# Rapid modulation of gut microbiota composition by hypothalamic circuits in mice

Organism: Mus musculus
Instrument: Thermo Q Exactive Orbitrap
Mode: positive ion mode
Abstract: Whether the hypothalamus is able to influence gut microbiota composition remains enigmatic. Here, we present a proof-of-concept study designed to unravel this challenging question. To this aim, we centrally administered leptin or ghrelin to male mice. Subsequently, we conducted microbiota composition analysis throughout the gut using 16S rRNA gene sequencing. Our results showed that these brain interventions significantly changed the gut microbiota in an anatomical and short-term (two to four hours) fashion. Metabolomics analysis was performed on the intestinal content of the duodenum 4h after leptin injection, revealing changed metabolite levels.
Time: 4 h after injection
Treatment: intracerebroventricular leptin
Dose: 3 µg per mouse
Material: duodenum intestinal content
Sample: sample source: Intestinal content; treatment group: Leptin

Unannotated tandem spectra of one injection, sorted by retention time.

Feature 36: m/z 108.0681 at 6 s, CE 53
Abundant, over 30% | 63.000 73.896

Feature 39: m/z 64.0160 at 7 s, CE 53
Abundant, over 30% | 64.018 54.465

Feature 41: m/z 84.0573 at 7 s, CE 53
Abundant, over 30% | 56.050 56.895

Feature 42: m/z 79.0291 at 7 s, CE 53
Less abundant, 10 to 30% | 79.030
Abundant, over 30% | 52.019

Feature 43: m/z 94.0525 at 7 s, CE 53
Abundant, over 30% | 52.019 67.304

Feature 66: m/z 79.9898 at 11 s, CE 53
Abundant, over 30% | 61.016 65.190 53.002 55.721

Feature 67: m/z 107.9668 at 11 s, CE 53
Abundant, over 30% | 63.000 105.014 92.002 68.972 96.985 50.994 71.014

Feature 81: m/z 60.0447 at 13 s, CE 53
Less abundant, 10 to 30% | 60.045
Abundant, over 30% | 60.081

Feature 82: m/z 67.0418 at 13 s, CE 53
Abundant, over 30% | 67.041 52.411 53.476

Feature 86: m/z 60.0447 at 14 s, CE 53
Abundant, over 30% | 50.936 54.093

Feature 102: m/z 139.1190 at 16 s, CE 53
Less abundant, 10 to 30% | 130.121
Abundant, over 30% | 121.040 98.060 92.110 112.848 112.971

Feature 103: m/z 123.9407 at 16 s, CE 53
Abundant, over 30% | 77.091 92.887

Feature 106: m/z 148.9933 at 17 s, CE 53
Abundant, over 30% | 92.003 72.326 68.391 56.645 57.936 61.609 64.845

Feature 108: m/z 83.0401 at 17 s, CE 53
Abundant, over 30% | 77.287 70.769 62.094

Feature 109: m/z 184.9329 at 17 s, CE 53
Abundant, over 30% | 94.209 144.067 92.005 70.567 167.240 109.970 51.112

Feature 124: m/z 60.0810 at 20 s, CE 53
Less abundant, 10 to 30% | 60.045
Abundant, over 30% | 60.081

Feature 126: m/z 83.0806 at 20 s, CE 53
Abundant, over 30% | 77.528 59.644

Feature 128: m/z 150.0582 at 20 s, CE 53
Abundant, over 30% | 56.050 76.982 52.026

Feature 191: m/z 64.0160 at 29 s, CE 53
Abundant, over 30% | 64.018 55.879 54.584

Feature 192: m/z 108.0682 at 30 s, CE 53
Abundant, over 30% | 63.000 67.042 53.944

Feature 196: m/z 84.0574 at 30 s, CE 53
Abundant, over 30% | 56.050 53.688 75.666

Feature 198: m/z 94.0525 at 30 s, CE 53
Abundant, over 30% | 52.019 92.001 94.053 52.033

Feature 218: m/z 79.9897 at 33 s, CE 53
Abundant, over 30% | 80.050

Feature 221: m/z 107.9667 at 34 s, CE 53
Abundant, over 30% | 63.000 89.879

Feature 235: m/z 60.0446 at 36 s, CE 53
Less abundant, 10 to 30% | 60.045
Abundant, over 30% | 60.081

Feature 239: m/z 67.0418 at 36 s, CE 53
Abundant, over 30% | 62.907 63.390

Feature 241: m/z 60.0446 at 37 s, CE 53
Abundant, over 30% | 57.274 51.770

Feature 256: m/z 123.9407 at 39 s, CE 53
Abundant, over 30% | 77.091

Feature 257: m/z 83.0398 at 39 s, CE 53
Abundant, over 30% | 74.097 61.138 64.784

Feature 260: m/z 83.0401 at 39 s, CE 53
Abundant, over 30% | 74.096 62.365 65.327

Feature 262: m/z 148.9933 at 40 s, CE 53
Abundant, over 30% | 86.693 127.430 105.139 95.153 89.547 55.005 81.114

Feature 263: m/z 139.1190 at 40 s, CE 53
Less abundant, 10 to 30% | 79.986 59.066
Abundant, over 30% | 98.060 92.004 92.110 121.039 102.908

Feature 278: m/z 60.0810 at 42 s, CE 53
Low abundance, up to 10% | 50.910
Abundant, over 30% | 60.081

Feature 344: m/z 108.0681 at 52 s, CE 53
Abundant, over 30% | 57.009 71.875 75.969

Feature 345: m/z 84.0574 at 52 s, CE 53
Abundant, over 30% | 70.066 53.932 58.004

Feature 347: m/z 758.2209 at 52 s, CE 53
Low abundance, up to 10% | 283.031 81.000 61.011 149.045 344.976 285.009 102.037 267.000 229.002 503.110 93.037 95.016
Less abundant, 10 to 30% | 73.047 299.062 167.056 79.021 227.023 225.043 62.990
Abundant, over 30% | 91.057 758.222 114.073

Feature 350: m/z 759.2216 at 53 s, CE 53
Low abundance, up to 10% | 227.022 81.000 61.011 300.063 504.110 149.045 102.037 283.031 266.999 229.002 344.977 268.980
Less abundant, 10 to 30% | 73.047 167.056 299.062 79.021 62.990 92.004 225.043
Abundant, over 30% | 91.057 759.223 114.073

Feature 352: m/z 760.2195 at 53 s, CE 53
Low abundance, up to 10% | 299.062 61.011 62.990 81.000 93.054 96.995 300.063 301.059 239.094 505.106 92.056 169.035
Less abundant, 10 to 30% | 114.073 73.047 167.056 79.021 92.001 227.022 225.043 283.031
Abundant, over 30% | 91.057 760.221

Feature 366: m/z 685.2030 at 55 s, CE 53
Less abundant, 10 to 30% | 310.879 508.688 112.075 204.005 135.069 55.055 96.964 72.061
Abundant, over 30% | 92.005 91.999 685.201 77.921

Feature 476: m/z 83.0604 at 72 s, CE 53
Abundant, over 30% | 83.060 59.401

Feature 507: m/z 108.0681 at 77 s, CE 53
Abundant, over 30% | 63.000 92.902 92.005

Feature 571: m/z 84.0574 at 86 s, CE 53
Less abundant, 10 to 30% | 58.000
Abundant, over 30% | 56.050

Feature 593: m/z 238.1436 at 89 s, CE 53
Low abundance, up to 10% | 120.080 81.070
Less abundant, 10 to 30% | 119.086 58.995 92.002 158.027 76.039 112.022 110.061 55.055 53.039
Abundant, over 30% | 121.101 93.070 91.054 135.117 105.070 79.054 156.066 163.112 95.049 107.085 238.144

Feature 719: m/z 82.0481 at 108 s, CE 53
Abundant, over 30% | 82.048 75.428

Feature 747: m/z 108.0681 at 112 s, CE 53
Abundant, over 30% | 92.001 101.038 63.000

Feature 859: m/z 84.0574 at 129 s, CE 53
Abundant, over 30% | 56.050 53.003 55.022

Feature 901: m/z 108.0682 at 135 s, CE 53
Abundant, over 30% | 82.990 76.899

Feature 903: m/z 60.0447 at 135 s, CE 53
Less abundant, 10 to 30% | 60.045
Abundant, over 30% | 60.081

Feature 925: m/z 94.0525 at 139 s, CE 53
Abundant, over 30% | 52.019 80.624 94.052 51.084 82.635 65.823

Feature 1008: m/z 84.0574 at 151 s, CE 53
Abundant, over 30% | 56.050

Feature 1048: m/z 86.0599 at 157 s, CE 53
Low abundance, up to 10% | 58.065
Abundant, over 30% | 86.060

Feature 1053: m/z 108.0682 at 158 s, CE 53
Abundant, over 30% | 89.048 63.000

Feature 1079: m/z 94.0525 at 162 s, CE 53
Abundant, over 30% | 52.019 79.503 50.446 65.310 66.232

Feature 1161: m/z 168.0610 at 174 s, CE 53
Low abundance, up to 10% | 110.006 61.002 150.038 92.046 67.045 64.926
Less abundant, 10 to 30% | 92.003 103.029 75.007 121.052 91.996
Abundant, over 30% | 59.062 62.998 168.061

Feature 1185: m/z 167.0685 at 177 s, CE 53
Low abundance, up to 10% | 92.002 121.084 149.077 164.204 59.994
Less abundant, 10 to 30% | 90.000 74.014 120.060 62.001 149.045
Abundant, over 30% | 60.066 61.002 167.070 59.063

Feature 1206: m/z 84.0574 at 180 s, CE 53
Abundant, over 30% | 56.050 59.926 56.960

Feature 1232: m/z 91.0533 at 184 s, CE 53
Less abundant, 10 to 30% | 78.846 66.059 82.777
Abundant, over 30% | 73.084

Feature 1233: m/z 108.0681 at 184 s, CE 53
Abundant, over 30% | 97.064 95.875 63.000

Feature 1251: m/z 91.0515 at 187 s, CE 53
Less abundant, 10 to 30% | 82.549 79.206 51.179 50.016
Abundant, over 30% | 73.084 86.700

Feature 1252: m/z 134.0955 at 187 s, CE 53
Less abundant, 10 to 30% | 59.402 75.241
Abundant, over 30% | 92.002 122.438 121.320 57.218 64.636 76.116

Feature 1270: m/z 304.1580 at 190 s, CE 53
Low abundance, up to 10% | 212.237
Less abundant, 10 to 30% | 58.065 65.039
Abundant, over 30% | 91.054

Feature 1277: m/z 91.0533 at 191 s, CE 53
Abundant, over 30% | 66.323 72.213 51.872 72.990 63.769 52.018

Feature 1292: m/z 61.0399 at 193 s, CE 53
Low abundance, up to 10% | 61.084
Abundant, over 30% | 61.040
